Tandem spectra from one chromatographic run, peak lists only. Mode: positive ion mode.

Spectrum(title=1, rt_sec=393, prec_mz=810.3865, mass=[810.0589, 810.0948, 810.3669, 810.4229, 810.4509, 810.4949, 810.5469, 810.6869, 810.7149, 810.7589, 810.7990], relInt=[34, 7, 100, 70, 47, 14, 7, 21, 27, 14, 14])

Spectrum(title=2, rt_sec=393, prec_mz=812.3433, mass=[810.0549, 810.6949], relInt=[100, 50])

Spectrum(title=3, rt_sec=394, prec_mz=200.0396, mass=[72.0820, 95.0879, 129.0958], relInt=[100, 100, 100])

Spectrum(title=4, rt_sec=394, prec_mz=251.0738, mass=[59.0472, 70.0658, 72.0797, 85.0237, 98.0331, 102.0144, 102.0215, 118.0224, 130.0139, 130.0540, 148.0106, 164.0126, 198.1122, 216.1229], relInt=[100, 50, 50, 50, 50, 100, 100, 50, 50, 50, 50, 50, 100, 100])

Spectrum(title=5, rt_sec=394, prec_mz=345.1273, mass=[70.0623, 100.0455, 115.0915, 138.0546, 142.0473, 143.0288, 163.0853, 211.1199, 214.1628, 226.0639, 246.1312, 246.1510, 257.1581, 301.1357], relInt=[50, 50, 50, 50, 50, 50, 50, 50, 50, 100, 50, 50, 50, 50])

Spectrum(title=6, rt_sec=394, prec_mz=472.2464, mass=[70.0623, 155.0767, 156.0740, 286.1211, 357.1804], relInt=[100, 50, 50, 100, 50])

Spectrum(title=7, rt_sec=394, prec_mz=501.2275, mass=[70.0634, 207.0641, 235.1110, 242.0980, 260.1254, 317.1221, 317.1571, 339.1399, 404.1899, 408.1860, 483.2048], relInt=[33, 33, 33, 33, 67, 67, 33, 33, 100, 33, 67])

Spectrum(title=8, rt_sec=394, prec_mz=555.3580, mass=[70.0693, 141.0993, 169.0903, 169.1323, 200.0334, 201.0364, 203.1459, 266.1362, 295.0920, 493.2617, 510.2872, 553.6369, 555.3642], relInt=[6, 6, 6, 6, 6, 6, 18, 6, 6, 6, 6, 6, 100])

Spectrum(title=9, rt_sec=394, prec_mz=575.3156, mass=[129.1070, 226.1506, 270.1815, 339.2253, 339.2382, 357.2123, 357.2362, 446.0051, 555.3675, 557.2832, 575.3169], relInt=[30, 15, 15, 30, 15, 15, 15, 15, 15, 15, 100])

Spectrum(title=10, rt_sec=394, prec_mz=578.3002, mass=[200.0354, 280.1085, 367.1147, 533.2263, 561.2777, 561.3010], relInt=[100, 100, 100, 100, 100, 100])

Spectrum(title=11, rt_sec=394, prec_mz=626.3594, mass=[216.0155, 286.1520, 449.0343, 582.3151, 582.3727], relInt=[50, 50, 50, 100, 50])

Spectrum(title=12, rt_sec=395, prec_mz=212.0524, mass=[109.0670], relInt=[100])

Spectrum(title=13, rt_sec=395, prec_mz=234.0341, mass=[57.0315, 59.0559, 62.9796, 83.0516, 83.0605, 84.0380, 84.0741, 104.9880, 111.0409, 123.0580, 155.0575, 155.0733, 173.0696], relInt=[33, 33, 67, 67, 33, 33, 33, 33, 33, 100, 33, 67, 33])

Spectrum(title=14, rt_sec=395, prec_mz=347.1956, mass=[70.0623, 74.0580, 84.0818, 112.0873, 129.0959, 129.1103, 130.0893, 147.1094, 155.0855, 159.0745, 175.1240, 192.0712, 312.1621], relInt=[67, 33, 33, 33, 100, 67, 33, 33, 33, 33, 33, 67, 33])

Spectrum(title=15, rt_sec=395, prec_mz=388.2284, mass=[46.0642, 70.0635, 84.0805, 89.0641, 112.0814, 129.0576, 129.1071, 133.0778, 211.1670, 228.1903, 239.1620, 354.1807, 371.2053, 388.2280], relInt=[33, 67, 67, 67, 33, 100, 67, 33, 67, 67, 67, 67, 67, 67])

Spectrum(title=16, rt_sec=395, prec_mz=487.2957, mass=[225.1712, 398.2372, 470.2486, 487.2974], relInt=[13, 26, 13, 100])

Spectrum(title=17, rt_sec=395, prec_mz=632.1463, mass=[160.0348, 223.0277, 298.0422, 298.0567, 302.1097, 334.0844, 398.0661, 398.0998, 398.1053, 473.1021, 473.1265, 614.2541], relInt=[17, 51, 68, 85, 34, 17, 51, 34, 17, 51, 100, 17])

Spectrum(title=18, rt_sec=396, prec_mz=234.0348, mass=[55.0539, 72.0439, 83.0477, 84.0431, 84.0831, 111.0409, 123.0595, 173.0733], relInt=[33, 33, 33, 33, 67, 33, 100, 33])

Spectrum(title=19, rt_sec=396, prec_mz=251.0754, mass=[58.9922, 59.0484, 72.0821, 102.0187, 118.0118, 126.0912, 198.1183, 205.0411, 216.1210], relInt=[33, 33, 67, 100, 100, 33, 33, 33, 33])

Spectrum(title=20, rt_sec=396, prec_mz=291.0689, mass=[84.0470, 129.0688, 133.0567, 150.0074, 169.0356, 187.0565, 273.0442], relInt=[67, 33, 33, 33, 33, 100, 33])

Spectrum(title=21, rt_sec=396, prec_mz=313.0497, mass=[104.9923, 110.0658, 192.0225, 226.0831, 295.0440], relInt=[100, 50, 50, 50, 50])

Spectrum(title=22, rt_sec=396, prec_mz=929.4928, mass=[484.2714, 583.3094, 583.3366, 583.3604, 583.3705, 682.3731, 682.4098, 797.3950, 797.4268, 911.4977, 912.4270, 912.4695, 929.4847], relInt=[11, 11, 17, 11, 6, 6, 17, 6, 6, 6, 6, 6, 100])

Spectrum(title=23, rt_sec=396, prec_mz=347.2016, mass=[70.0587, 115.0884, 171.1099, 175.1164, 192.0749, 213.1255, 303.1581], relInt=[100, 100, 100, 100, 100, 100, 100])

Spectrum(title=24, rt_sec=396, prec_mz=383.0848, mass=[70.0622, 74.0616, 104.1028, 119.9815, 161.9978, 179.0902, 184.0168, 194.0156, 227.0686, 278.0660, 305.1187, 317.1220, 323.1259, 338.0977], relInt=[67, 33, 33, 33, 100, 33, 33, 33, 67, 67, 33, 33, 67, 33])

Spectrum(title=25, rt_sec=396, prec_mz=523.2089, mass=[70.0611, 148.0636, 505.2018, 523.2112], relInt=[20, 20, 20, 100])

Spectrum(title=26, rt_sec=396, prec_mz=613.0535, mass=[227.0622, 289.0020, 289.0211, 289.0426, 307.0338, 386.9799, 388.9839, 444.1166, 465.0033, 483.0101, 483.0410, 500.9972, 501.0318, 596.3386], relInt=[40, 40, 100, 20, 60, 20, 20, 20, 20, 40, 40, 20, 60, 20])

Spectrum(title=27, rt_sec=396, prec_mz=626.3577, mass=[70.0634, 276.1245, 355.1913, 389.0365, 405.0208, 582.3183, 582.3454, 583.2580, 609.3527, 626.3557], relInt=[6, 6, 6, 6, 6, 12, 12, 6, 6, 100])

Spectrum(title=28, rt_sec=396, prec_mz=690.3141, mass=[104.0483, 226.1188, 265.0849, 281.0264, 355.0880, 356.0817, 456.1071, 475.2007, 501.7744, 530.1156, 531.1028, 531.1579, 531.1708], relInt=[33, 33, 67, 33, 33, 33, 33, 67, 67, 33, 33, 100, 33])

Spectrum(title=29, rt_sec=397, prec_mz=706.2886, mass=[489.0387, 706.2990], relInt=[13, 100])

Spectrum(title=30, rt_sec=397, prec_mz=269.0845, mass=[110.0687, 120.0062], relInt=[100, 100])

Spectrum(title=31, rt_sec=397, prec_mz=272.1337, mass=[43.0526, 124.0576, 138.9808, 140.0747, 150.9779, 153.0569, 165.9947, 166.9846, 166.9955, 168.0104, 195.0643, 195.0722, 213.0949, 230.1367], relInt=[33, 33, 33, 33, 67, 33, 100, 33, 33, 67, 33, 33, 67, 33])

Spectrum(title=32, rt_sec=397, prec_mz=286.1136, mass=[45.0324, 57.0315, 70.0611, 81.0291, 81.0392, 95.0495, 97.0229, 103.0332, 123.0392, 125.0220, 136.0854, 137.0132, 137.0938, 151.0297], relInt=[33, 33, 33, 33, 33, 33, 33, 33, 33, 100, 33, 33, 67, 33])

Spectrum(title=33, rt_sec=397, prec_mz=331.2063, mass=[70.0623, 98.9857, 100.0455, 113.0758, 158.0888, 175.1109, 197.0930, 331.2061], relInt=[100, 100, 50, 50, 50, 50, 50, 50])

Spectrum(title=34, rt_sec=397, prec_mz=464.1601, mass=[261.0646], relInt=[100])

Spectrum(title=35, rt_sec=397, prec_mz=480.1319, mass=[233.1308, 298.1877, 304.1991, 317.1998, 323.1287, 365.1654, 393.1608, 463.2114, 463.2356, 480.1364], relInt=[10, 10, 10, 20, 10, 10, 10, 10, 10, 100])

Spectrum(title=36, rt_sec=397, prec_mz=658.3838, mass=[86.0948, 133.0859, 407.2129, 649.2919, 658.3898], relInt=[7, 7, 7, 7, 100])

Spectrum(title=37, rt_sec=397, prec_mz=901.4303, mass=[746.0681, 824.0412, 901.4366], relInt=[9, 9, 100])

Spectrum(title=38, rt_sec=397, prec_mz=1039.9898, mass=[901.4240, 1039.9773], relInt=[20, 100])

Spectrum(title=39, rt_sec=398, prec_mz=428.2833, mass=[70.0658, 116.0659, 129.0927, 130.0508, 136.0608, 157.0569, 169.0903, 172.1133, 183.1525, 197.0989, 218.1336, 218.1502, 331.1779, 428.2810], relInt=[100, 33, 33, 33, 33, 33, 33, 33, 33, 33, 67, 67, 67, 100])

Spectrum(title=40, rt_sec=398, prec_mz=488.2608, mass=[70.0670, 129.1006, 229.0911, 320.1146, 373.1787, 443.2170, 471.2179, 471.2636], relInt=[50, 50, 50, 50, 50, 100, 50, 50])

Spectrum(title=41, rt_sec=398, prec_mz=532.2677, mass=[86.0987, 129.1054, 146.0580, 230.1004, 250.1288, 261.0963, 385.0668, 488.2499], relInt=[100, 100, 100, 100, 100, 100, 100, 100])

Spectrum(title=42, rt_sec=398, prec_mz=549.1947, mass=[101.0657, 104.0469, 226.0851, 359.1085, 376.1489, 505.2210, 549.2021], relInt=[100, 50, 50, 50, 50, 50, 50])

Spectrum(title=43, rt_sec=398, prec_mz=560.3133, mass=[259.0907, 336.1009, 405.0097, 405.0408, 442.1320, 487.1483, 496.1685, 560.3195], relInt=[9, 9, 28, 9, 9, 37, 9, 100])

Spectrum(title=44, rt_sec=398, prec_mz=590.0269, mass=[230.1174, 313.0464, 321.0178, 421.0070, 421.0214, 590.0245], relInt=[50, 50, 50, 100, 50, 100])

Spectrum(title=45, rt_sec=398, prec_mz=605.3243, mass=[379.2240, 379.2513, 587.2595], relInt=[100, 100, 100])

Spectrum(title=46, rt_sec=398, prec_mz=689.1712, mass=[235.0012, 280.0427, 355.0591, 355.0749, 380.0673, 380.0837, 432.2130, 455.0666, 455.0995, 455.1175, 530.1450, 605.3047], relInt=[19, 19, 56, 75, 38, 19, 19, 19, 19, 38, 100, 19])

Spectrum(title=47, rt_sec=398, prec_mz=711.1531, mass=[633.1902, 667.1298, 667.1842, 689.3022, 711.1476], relInt=[25, 25, 50, 25, 100])

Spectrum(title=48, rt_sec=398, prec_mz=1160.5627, mass=[1109.2499], relInt=[100])

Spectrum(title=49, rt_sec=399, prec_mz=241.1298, mass=[56.0467, 84.0470, 85.0224, 95.0523, 110.0775, 124.0858, 170.0767], relInt=[23, 100, 12, 12, 35, 35, 12])

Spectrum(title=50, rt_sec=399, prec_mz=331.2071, mass=[70.0634, 70.0682, 98.9759, 115.0855, 116.0689, 147.0736, 156.0757, 157.0921, 158.0870, 175.1127, 201.9899, 203.1539, 215.1181, 227.1068], relInt=[100, 50, 50, 50, 50, 50, 50, 50, 50, 100, 50, 50, 50, 50])

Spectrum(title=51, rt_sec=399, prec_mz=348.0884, mass=[74.0592, 85.0859, 136.0591, 136.0690, 213.1276, 216.0982, 272.0581, 330.0869], relInt=[50, 50, 100, 50, 50, 100, 50, 100])

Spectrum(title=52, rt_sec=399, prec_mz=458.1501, mass=[172.1040, 197.1088, 197.1187, 255.1431, 280.1391, 337.0135, 337.1890, 343.1760, 361.1859, 440.2371, 458.1443], relInt=[50, 50, 25, 25, 25, 25, 25, 50, 25, 50, 100])

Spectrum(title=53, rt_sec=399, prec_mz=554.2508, mass=[86.0987, 129.1038, 369.1666, 406.9861, 438.1609, 455.1805, 554.2488], relInt=[9, 9, 9, 9, 9, 34, 100])

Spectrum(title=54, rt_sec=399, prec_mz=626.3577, mass=[355.2179, 409.9539, 428.2577, 562.2837, 582.2847, 582.3118, 582.3729, 624.4057, 626.3490], relInt=[2, 2, 2, 2, 2, 6, 4, 2, 100])

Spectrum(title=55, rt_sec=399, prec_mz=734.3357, mass=[626.3701, 724.8382], relInt=[100, 50])

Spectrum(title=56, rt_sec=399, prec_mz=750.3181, mass=[229.0869, 269.1017, 556.2588, 732.2343, 734.3310, 748.0114, 750.3113], relInt=[5, 5, 5, 5, 5, 5, 100])

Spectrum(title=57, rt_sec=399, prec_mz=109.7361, mass=[54.0306, 55.0424, 56.0499, 66.0334, 69.0439, 81.0468, 82.0531, 83.0618, 93.0423], relInt=[4, 3, 100, 32, 4, 20, 30, 58, 33])

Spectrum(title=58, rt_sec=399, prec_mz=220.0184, mass=[56.0478, 62.9818, 72.0475, 82.0519, 83.0618, 93.0463, 110.0687, 205.1457], relInt=[67, 100, 33, 67, 67, 67, 67, 33])

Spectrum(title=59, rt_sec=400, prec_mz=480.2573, mass=[75.0895, 115.0524, 115.0825, 155.1205, 233.1287, 254.1207, 304.1943, 317.1849, 317.1999, 321.1715, 333.0808, 436.2923, 463.2206, 480.2597], relInt=[9, 9, 9, 9, 26, 17, 17, 17, 26, 17, 26, 17, 17, 100])

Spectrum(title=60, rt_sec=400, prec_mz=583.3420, mass=[70.0599, 161.1246, 161.1317, 169.1270, 197.1306, 227.1048, 324.1602, 357.2523, 395.2283, 423.2071, 423.2274, 468.2699, 486.3207, 583.3502], relInt=[2, 4, 9, 4, 4, 4, 4, 33, 4, 4, 6, 4, 4, 100])

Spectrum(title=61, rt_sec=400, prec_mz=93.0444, mass=[66.0311, 93.0409], relInt=[100, 75])

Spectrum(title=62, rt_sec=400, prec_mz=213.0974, mass=[56.0520, 68.0503, 68.0550, 70.0623, 72.0809, 81.0443, 82.0595, 83.0618, 93.0423, 95.0578, 110.0702, 122.0763, 134.0668, 156.0705], relInt=[8, 8, 4, 8, 4, 16, 12, 38, 23, 16, 100, 12, 8, 8])

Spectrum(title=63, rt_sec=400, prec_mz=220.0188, mass=[62.9807, 157.0728, 205.1437, 205.1598], relInt=[100, 67, 33, 33])

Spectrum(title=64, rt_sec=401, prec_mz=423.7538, mass=[44.0533, 70.0635, 84.0393, 84.0780, 129.0928, 129.1071, 130.0477, 130.0878, 147.1112, 148.0603, 287.1516, 304.1699, 418.2296, 419.2216], relInt=[20, 40, 20, 40, 40, 40, 40, 60, 40, 100, 80, 40, 60, 40])

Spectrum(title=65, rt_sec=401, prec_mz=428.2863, mass=[70.0647, 84.0831, 129.1008, 136.0543, 147.1044, 183.1564, 199.0967, 200.1430, 211.1405, 218.1337, 218.1441, 218.1628, 225.0722, 331.0989], relInt=[75, 25, 50, 25, 25, 75, 25, 25, 50, 25, 50, 50, 50, 100])

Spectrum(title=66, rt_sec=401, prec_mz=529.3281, mass=[84.0780, 110.0776, 129.0992, 155.0751, 235.1069, 235.1198, 279.1665, 380.2320, 502.2158, 520.2173], relInt=[50, 50, 50, 50, 50, 100, 50, 50, 100, 50])

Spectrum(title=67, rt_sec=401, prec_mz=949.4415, mass=[650.3167, 789.2933, 789.3485, 790.2885, 790.3674, 795.3966, 822.3766, 843.4241, 844.4568, 946.4671, 946.5276, 949.4351], relInt=[2, 2, 5, 2, 5, 2, 2, 7, 12, 5, 2, 100])

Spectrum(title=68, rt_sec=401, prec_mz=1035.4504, mass=[949.4178, 949.4741, 949.5131, 1032.2297], relInt=[50, 100, 50, 50])

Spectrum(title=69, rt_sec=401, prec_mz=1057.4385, mass=[1035.4377, 1035.5010, 1054.0918], relInt=[100, 100, 100])

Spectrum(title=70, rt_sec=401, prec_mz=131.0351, mass=[42.0408, 56.0499, 57.0294, 57.0538, 84.0470, 85.0497], relInt=[17, 35, 17, 69, 35, 100])

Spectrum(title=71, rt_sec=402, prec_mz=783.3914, mass=[193.0990, 252.0841, 269.1042, 269.1204, 372.1482, 549.2849, 549.3178, 636.3311, 765.3482, 765.4221], relInt=[50, 50, 100, 50, 100, 50, 50, 100, 50, 100])

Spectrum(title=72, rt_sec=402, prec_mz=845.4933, mass=[717.3786, 783.4494, 836.8298, 842.8120, 842.9099, 845.4985], relInt=[2, 4, 2, 2, 2, 100])

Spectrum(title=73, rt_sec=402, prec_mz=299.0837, mass=[88.0169, 152.0260, 169.9796, 170.0328, 170.0438, 171.1119], relInt=[100, 100, 100, 100, 100, 100])

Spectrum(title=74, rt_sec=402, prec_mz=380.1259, mass=[72.0857, 84.0431, 88.0432, 100.0385, 102.0514, 130.0509, 134.0441, 148.0603], relInt=[5, 46, 8, 8, 28, 67, 34, 100])

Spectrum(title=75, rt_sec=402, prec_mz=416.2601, mass=[70.0611, 85.0963, 89.0654, 101.0629, 111.0424, 115.0795, 141.1011, 143.0726, 175.1110, 257.1515, 257.1673, 282.1656, 299.1859, 317.2024], relInt=[26, 13, 13, 26, 26, 13, 13, 13, 26, 26, 26, 26, 26, 100])

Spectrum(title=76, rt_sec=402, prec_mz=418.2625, mass=[46.0623, 84.0766, 84.0844, 86.0909, 115.0433, 126.9685, 129.0975, 129.1071, 157.1309, 204.1587, 234.1382, 234.1490, 271.0185, 418.2610], relInt=[33, 33, 100, 33, 33, 33, 100, 67, 67, 67, 67, 67, 67, 67])

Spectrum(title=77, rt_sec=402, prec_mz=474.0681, mass=[60.0547, 70.0635, 74.0592, 129.0991, 199.9799, 215.1223, 230.1474, 244.1578, 246.1666, 247.1288, 277.0362, 277.0503, 299.0255, 323.1641], relInt=[7, 14, 7, 35, 7, 7, 14, 7, 7, 7, 7, 7, 100, 21])

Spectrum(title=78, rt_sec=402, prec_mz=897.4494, mass=[430.1415, 596.2534, 614.2401, 644.3030, 685.2760, 685.2944, 685.3533, 733.3759, 792.9807, 798.3873, 798.4508, 897.4417], relInt=[23, 12, 12, 12, 12, 23, 23, 12, 12, 58, 12, 100])

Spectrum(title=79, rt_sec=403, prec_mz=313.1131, mass=[70.0588, 83.0592, 93.0396, 93.0450, 110.0731, 112.0546, 134.0717, 152.0832, 156.0688, 180.0621, 180.0809], relInt=[5, 5, 5, 5, 100, 5, 5, 66, 5, 5, 10])

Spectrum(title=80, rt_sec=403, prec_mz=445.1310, mass=[86.0896, 110.0672, 130.1102, 183.1525, 184.0780, 196.1414, 225.0173, 229.1082, 259.0592, 325.0919, 328.1623, 374.1024, 428.0835, 429.1599], relInt=[50, 50, 100, 50, 50, 50, 50, 50, 50, 100, 50, 50, 50, 50])

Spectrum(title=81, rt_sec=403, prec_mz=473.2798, mass=[175.1184, 211.1220, 246.1512, 270.1078, 360.1826, 360.2173, 455.2856, 458.2378, 473.2763], relInt=[11, 23, 34, 11, 11, 11, 23, 11, 100])

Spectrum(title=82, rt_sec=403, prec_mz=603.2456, mass=[70.0658, 104.0470, 127.0825, 195.0978, 326.1036, 360.1400, 456.0205, 457.1795, 504.1385, 504.1700, 504.1953, 555.2288, 559.2392, 603.2393], relInt=[7, 2, 2, 5, 2, 2, 2, 2, 2, 5, 5, 5, 2, 100])

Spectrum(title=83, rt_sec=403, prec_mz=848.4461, mass=[283.1673, 414.2587, 603.2324, 830.3989, 830.4474, 845.7393, 845.7842, 845.8128, 845.8414], relInt=[100, 50, 50, 50, 100, 50, 50, 50, 50])

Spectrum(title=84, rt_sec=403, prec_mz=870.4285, mass=[70.0647, 739.3320, 802.7529, 848.3854, 848.4631, 867.6777, 870.4242], relInt=[2, 2, 2, 2, 2, 2, 100])

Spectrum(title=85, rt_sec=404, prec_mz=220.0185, mass=[60.0863, 70.0635, 86.0609, 104.9894, 132.0003, 205.1719], relInt=[100, 100, 100, 100, 100, 100])

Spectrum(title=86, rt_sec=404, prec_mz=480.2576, mass=[115.0840, 129.1055, 129.1422, 136.0821, 233.1287, 317.1798, 317.1924, 323.1514, 365.1628, 393.1831, 402.2713, 402.3023, 436.2746, 463.2205], relInt=[33, 33, 33, 33, 67, 100, 67, 67, 100, 67, 67, 67, 67, 67])

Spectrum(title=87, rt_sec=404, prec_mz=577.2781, mass=[70.0646, 104.0484, 195.0820, 229.1061, 293.0126, 326.1340, 345.0033, 490.2673, 504.0816, 554.2126, 554.2325, 577.2839], relInt=[100, 67, 33, 33, 33, 33, 33, 33, 33, 33, 33, 33])

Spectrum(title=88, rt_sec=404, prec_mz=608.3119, mass=[70.0693, 110.0716, 167.0918, 178.0538, 195.0722, 195.0958, 321.1614, 428.2230, 445.2697, 488.2966, 570.7760, 590.3114, 591.3122, 608.3164], relInt=[4, 4, 4, 4, 4, 11, 4, 4, 4, 4, 4, 7, 11, 100])

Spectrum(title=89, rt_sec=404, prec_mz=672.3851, mass=[169.0922, 226.1464, 407.2016, 472.2527, 472.2893, 525.3255, 525.3545, 654.2570, 672.3813], relInt=[12, 12, 12, 12, 24, 12, 12, 12, 100])

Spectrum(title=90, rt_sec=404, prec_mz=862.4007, mass=[424.2021, 753.6602, 754.0306], relInt=[100, 100, 100])

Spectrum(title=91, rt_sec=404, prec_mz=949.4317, mass=[455.2136, 563.3740, 789.2889, 789.3600, 843.4236, 843.4562, 844.4360, 862.4575, 940.4110, 946.4537, 946.4796, 946.5142, 946.5358, 949.4260], relInt=[1, 1, 1, 1, 1, 1, 1, 1, 1, 1, 1, 1, 1, 100])

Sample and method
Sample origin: Homo sapiens
MS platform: ABI Sciex 6600 TripleTOF
Run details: strain: PLC/PRF/5 (PLC) hepatocellular carcinoma cell line; material: Cultured cells; genotype: wild type; chromatography: HILIC; ACQUITY UPLC BEH Amide (100 x 2.1mm,1.7um)
Data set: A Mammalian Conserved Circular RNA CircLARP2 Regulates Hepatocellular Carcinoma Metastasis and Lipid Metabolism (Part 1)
